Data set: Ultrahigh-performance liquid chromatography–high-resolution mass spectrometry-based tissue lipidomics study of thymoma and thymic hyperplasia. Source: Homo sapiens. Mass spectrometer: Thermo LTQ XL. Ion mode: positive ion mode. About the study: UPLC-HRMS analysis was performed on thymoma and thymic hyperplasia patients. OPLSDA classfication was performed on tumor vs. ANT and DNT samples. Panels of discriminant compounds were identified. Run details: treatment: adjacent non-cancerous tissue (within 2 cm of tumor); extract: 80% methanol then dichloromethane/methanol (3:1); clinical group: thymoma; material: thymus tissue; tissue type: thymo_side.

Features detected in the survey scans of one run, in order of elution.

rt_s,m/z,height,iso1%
6,160.181,3.3e3,-
16,384.328,5.1e3,-
17,384.323,4.0e3,-
19,102.126,9.9e3,-
19,428.385,3.3e3,-
19,436.349,3.3e3,-
21,429.391,9.6e3,-
22,384.360,1.5e4,22
22,384.334,1.3e4,-
22,429.421,1.0e4,-
22,384.365,6.1e3,-
23,384.371,4.3e3,-
23,831.882,3.7e3,-
24,443.419,5.7e3,-
24,767.685,5.5e3,-
24,336.326,5.2e3,-
25,412.378,1.3e4,-
25,356.316,6.7e3,-
25,471.414,4.3e3,-
25,428.336,4.2e3,-
25,429.367,3.2e3,-
26,358.368,4.2e4,14
26,382.332,1.8e4,-
26,356.352,8.8e3,-
26,388.393,5.1e3,26
26,675.675,5.0e3,54
27,485.466,8.4e3,-
27,386.360,3.9e3,-
28,672.407,1.8e4,53
28,628.381,1.7e4,53
28,650.394,1.4e4,-
28,606.367,1.2e4,74
28,716.433,1.2e4,56
28,738.446,6.6e3,-
28,413.265,4.4e3,-
29,104.109,3.3e4,-
29,182.104,2.3e4,-
29,584.354,1.2e4,-
29,562.342,9.5e3,58
29,457.443,9.0e3,-
29,429.470,4.1e3,-
30,202.181,4.9e4,-
30,284.207,4.3e4,-
30,283.176,4.3e4,-
30,260.140,3.6e4,-
30,433.282,3.6e4,-
30,564.357,2.8e4,21
30,106.086,1.6e4,-
30,141.113,1.6e4,-
30,178.086,1.5e4,-
30,328.233,1.5e4,-
30,608.383,1.4e4,-
30,181.097,1.4e4,-
30,182.081,1.4e4,-
30,672.416,1.2e4,-
30,694.421,1.1e4,64
30,652.408,1.1e4,-
30,218.139,1.0e4,-
30,372.259,9.2e3,-
30,148.657,8.8e3,-
30,105.103,7.7e3,-
30,527.994,4.7e3,-
30,156.138,4.4e3,-
31,159.028,4.8e4,-
31,443.395,3.4e4,-
31,258.161,3.0e4,-
31,137.071,3.0e4,-
31,437.235,2.8e4,-
31,407.332,2.5e4,-
31,144.102,2.5e4,-
31,126.022,2.4e4,-
31,173.079,2.3e4,-
31,240.182,2.0e4,-
31,175.002,1.7e4,-
31,481.261,1.6e4,-
31,146.117,1.4e4,-
31,338.330,1.3e4,-
31,357.232,1.3e4,-
31,327.201,9.7e3,-
31,258.110,9.2e3,-
31,154.059,8.8e3,-
31,229.154,8.2e3,-
31,347.204,5.8e3,-
32,453.208,4.8e4,-
32,630.315,4.5e4,-
32,158.964,3.6e4,-
32,172.133,3.2e4,-
32,290.212,2.8e4,-
32,233.079,2.5e4,-
32,273.168,2.3e4,-
32,497.234,1.9e4,-
32,114.091,1.9e4,-
32,147.076,1.8e4,-
32,105.042,1.8e4,-
32,168.123,1.6e4,-
32,106.950,1.4e4,-
32,541.259,1.4e4,-
32,453.216,1.2e4,-
32,194.139,9.8e3,-
32,231.120,7.2e3,-
32,608.393,7.1e3,-
32,257.222,6.5e3,-
32,227.176,6.4e3,-
32,174.938,6.2e3,-
32,245.136,5.3e3,-
32,338.321,4.4e3,-
33,100.075,3.8e4,-
33,214.180,1.7e4,-
33,151.096,1.1e4,-
33,120.065,1.1e4,-
33,530.234,9.9e3,-
33,331.209,9.8e3,-
33,227.128,8.9e3,-
33,250.178,6.9e3,-
34,773.506,4.5e4,60
34,840.358,3.0e4,-
34,474.258,2.5e4,-
34,435.333,1.5e4,-
35,384.309,3.1e4,-
35,393.324,2.9e4,-
35,334.295,2.3e4,-
35,474.283,2.1e4,-
35,812.454,2.0e4,-
35,438.204,1.7e4,-
35,284.237,1.7e4,-
35,316.176,1.5e4,-
35,528.269,1.4e4,-
35,824.600,1.3e4,55
35,313.212,1.3e4,-
35,186.149,1.0e4,-
35,828.417,4.8e4,37
35,318.292,4.3e4,-
35,394.300,4.1e4,-
35,710.458,3.9e4,36
35,488.299,3.8e4,47
35,751.509,3.5e4,41
35,433.227,2.7e4,-
35,274.239,2.7e4,-
35,286.144,2.4e4,-
35,797.586,2.4e4,-
35,340.282,2.2e4,-
35,790.482,1.9e4,-
35,422.312,1.4e4,-
35,828.433,1.2e4,-
35,241.571,9.4e3,-
36,200.015,3.1e4,-
36,818.408,2.6e4,44
36,800.054,2.0e4,-
36,388.183,1.4e4,-
36,108.312,1.1e4,-
37,376.252,4.3e4,-
37,732.515,3.2e4,-
37,660.446,2.6e4,-
37,437.201,2.5e4,-
37,394.275,2.4e4,-
37,429.457,2.3e4,-
37,116.052,2.2e4,-
37,966.275,2.0e4,-
37,302.167,1.5e4,-
37,812.442,1.5e4,-
37,488.263,1.4e4,-
37,503.310,1.4e4,-
37,555.525,1.3e4,-
37,618.416,1.3e4,-
37,315.521,9.7e3,-
37,632.414,9.7e3,-
37,450.378,9.5e3,-
37,291.183,9.3e3,-
37,115.069,7.8e3,-
37,260.259,7.2e3,-
38,200.019,4.1e4,-
38,1024.778,3.9e4,71
38,135.080,3.4e4,-
38,455.174,3.2e4,-
38,108.061,2.9e4,-
38,432.291,2.8e4,-
38,851.409,2.7e4,-
38,391.288,2.4e4,-
38,751.520,2.4e4,-
38,432.184,2.3e4,-
38,641.535,2.3e4,-
38,588.430,2.2e4,-
38,393.240,2.0e4,-
38,446.253,1.6e4,-
38,198.067,1.3e4,-
38,632.457,1.2e4,-
38,135.078,1.1e4,-
38,119.083,1.1e4,-
38,283.839,9.2e3,-
38,792.586,9.0e3,-
39,423.324,4.8e4,-
39,500.377,4.6e4,-
39,244.264,4.5e4,-
39,600.424,3.8e4,47
39,275.284,3.1e4,-
39,275.270,3.0e4,-
39,393.252,2.3e4,-
39,409.280,2.3e4,-
39,177.127,2.2e4,-
39,460.248,1.9e4,-
39,415.222,1.8e4,-
39,763.490,1.8e4,77
39,785.505,1.7e4,90
39,338.334,1.3e4,-
39,198.229,1.2e4,-
39,389.229,1.1e4,-
39,807.486,1.1e4,-
39,1171.820,1.1e4,-
40,266.285,3.3e4,-
40,460.283,3.2e4,-
40,544.403,3.2e4,-
40,200.017,3.2e4,-
40,432.199,2.8e4,-
40,273.494,2.1e4,-
40,561.472,1.7e4,-
40,432.300,1.6e4,-
40,807.513,1.4e4,-
40,653.428,1.0e4,-
40,437.175,9.8e3,-
40,244.228,7.1e3,-
41,483.247,4.5e4,38
41,719.967,2.1e4,-
41,376.246,2.0e4,-
41,393.313,1.9e4,-
41,741.475,1.6e4,119
41,353.986,1.5e4,-
41,502.279,1.5e4,-
41,719.464,1.2e4,-
41,373.256,1.0e4,-
41,476.263,8.2e3,-
42,460.287,3.4e4,-
42,329.230,3.1e4,-
42,665.535,2.3e4,44
42,415.197,2.3e4,-
42,327.228,2.0e4,-
42,686.460,2.0e4,-
42,704.486,1.7e4,-
42,668.072,1.3e4,-
42,478.235,1.3e4,-
42,675.438,1.3e4,-
42,716.506,1.2e4,-
42,294.243,1.1e4,-
42,830.031,1.0e4,-
42,677.557,1.0e4,-
42,697.953,1.0e4,-
42,354.983,9.8e3,-
42,200.237,6.8e3,-
43,341.243,4.2e4,-
43,450.203,2.3e4,-
43,397.200,2.3e4,-
43,285.204,1.4e4,-
43,719.476,1.2e4,-
43,385.269,2.7e4,-
43,294.207,1.9e4,-
43,289.238,1.8e4,-
43,325.212,1.5e4,-
43,286.238,7.7e3,-
44,314.342,4.9e4,-
44,366.285,2.5e4,-
44,258.280,2.4e4,-
44,616.461,2.2e4,-
44,301.178,2.0e4,-
44,328.357,1.6e4,-
44,227.164,1.5e4,-
44,286.274,1.4e4,-
44,442.257,1.1e4,-
44,664.460,1.1e4,-
44,245.175,1.1e4,-
44,660.487,1.0e4,-
44,589.503,9.2e3,-
44,152.070,6.7e3,-
44,344.315,6.1e3,-
45,576.409,4.7e4,37
45,301.142,3.6e4,-
45,572.436,3.2e4,23
45,232.206,2.8e4,-
45,620.435,2.7e4,30
45,338.290,1.6e4,-
45,628.454,1.3e4,-
45,376.320,1.2e4,-
45,465.259,1.2e4,-
45,272.296,1.2e4,-
45,810.553,1.2e4,68
45,294.264,1.1e4,-
45,564.293,1.0e4,-
45,322.259,1.0e4,-
45,704.515,8.1e3,-
45,265.144,7.4e3,-
45,314.306,6.8e3,-
46,528.409,4.8e4,23
46,472.362,2.4e4,-
46,317.115,2.4e4,-
46,259.191,2.1e4,-
46,506.252,1.9e4,-
46,267.172,1.9e4,-
46,134.063,1.7e4,-
46,854.582,1.0e4,-
46,390.336,9.5e3,-
46,810.569,8.8e3,-
46,516.388,7.8e3,-
46,269.248,5.5e3,-
46,868.572,4.6e3,-
47,389.111,4.2e4,-
47,341.316,4.2e4,-
47,722.502,2.9e4,41
47,354.336,2.8e4,23
47,766.530,2.4e4,-
47,368.424,2.3e4,26
47,406.137,1.6e4,-
47,384.337,1.4e4,-
47,405.260,1.3e4,-
47,392.316,1.3e4,-
47,439.316,1.1e4,-
47,370.331,8.8e3,-
47,534.283,7.6e3,-
47,318.240,6.8e3,-
47,692.471,6.7e3,-
47,736.494,6.7e3,-
47,499.339,5.3e3,-
47,198.228,3.8e3,-
47,489.225,3.8e3,-
48,634.451,4.3e4,33
48,678.477,4.2e4,30
48,637.415,3.3e4,32
48,562.318,2.9e4,28
48,502.291,1.9e4,-
48,567.374,1.3e4,-
48,403.232,1.1e4,-
48,478.408,1.1e4,-
48,383.278,9.6e3,-
48,421.235,9.5e3,-
48,469.325,8.9e3,-
48,544.337,8.0e3,-
48,648.443,7.4e3,-
48,373.235,6.5e3,-
48,366.207,6.0e3,-
48,372.347,5.6e3,-
48,780.523,4.8e3,-
49,300.290,4.7e4,14
49,590.424,4.5e4,33
49,546.399,4.3e4,26
49,343.332,3.4e4,14
49,520.338,2.2e4,26
49,590.348,1.0e4,-
49,442.315,9.0e3,-
49,526.394,8.6e3,-
49,312.253,6.7e3,-
49,445.342,6.4e3,-
49,357.261,6.3e3,-
49,337.143,5.6e3,-
50,418.389,3.9e4,25
50,287.222,2.4e4,-
50,324.290,2.2e4,-
50,313.235,1.6e4,-
50,631.609,1.6e4,36
50,329.209,1.3e4,-
50,332.279,1.0e4,-
50,574.318,9.0e3,-
50,369.275,7.0e3,-
50,385.342,5.0e3,-
50,246.222,4.9e3,-
50,482.367,4.4e3,-
50,141.113,4.1e3,-
51,502.373,4.8e4,20
51,458.346,2.8e4,-
51,444.403,2.5e4,26
51,625.414,1.8e4,-
51,581.388,1.8e4,34
51,414.321,1.4e4,-
51,478.291,1.4e4,-
51,644.492,1.2e4,44
51,398.232,1.1e4,-
51,410.347,1.1e4,-
51,688.518,1.1e4,-
51,276.233,7.7e3,-
51,425.300,7.5e3,-
51,398.289,5.9e3,-
51,381.340,5.3e3,-
51,357.349,3.6e3,-
52,304.249,2.5e4,-
52,353.120,2.2e4,-
52,384.356,2.2e4,-
52,531.273,1.9e4,46
52,350.290,1.8e4,-
52,366.321,1.4e4,-
52,364.854,7.7e3,-
52,692.415,7.0e3,-
52,384.331,6.7e3,-
52,112.087,6.5e3,-
52,732.544,6.4e3,-
52,391.290,6.3e3,-
52,429.393,5.2e3,-
52,273.254,4.9e3,-
52,342.300,4.0e3,-
53,594.492,3.2e4,33
53,322.295,2.6e4,24
53,600.467,2.0e4,28
53,556.440,1.9e4,-
53,508.187,1.7e4,32
53,370.295,1.6e4,-
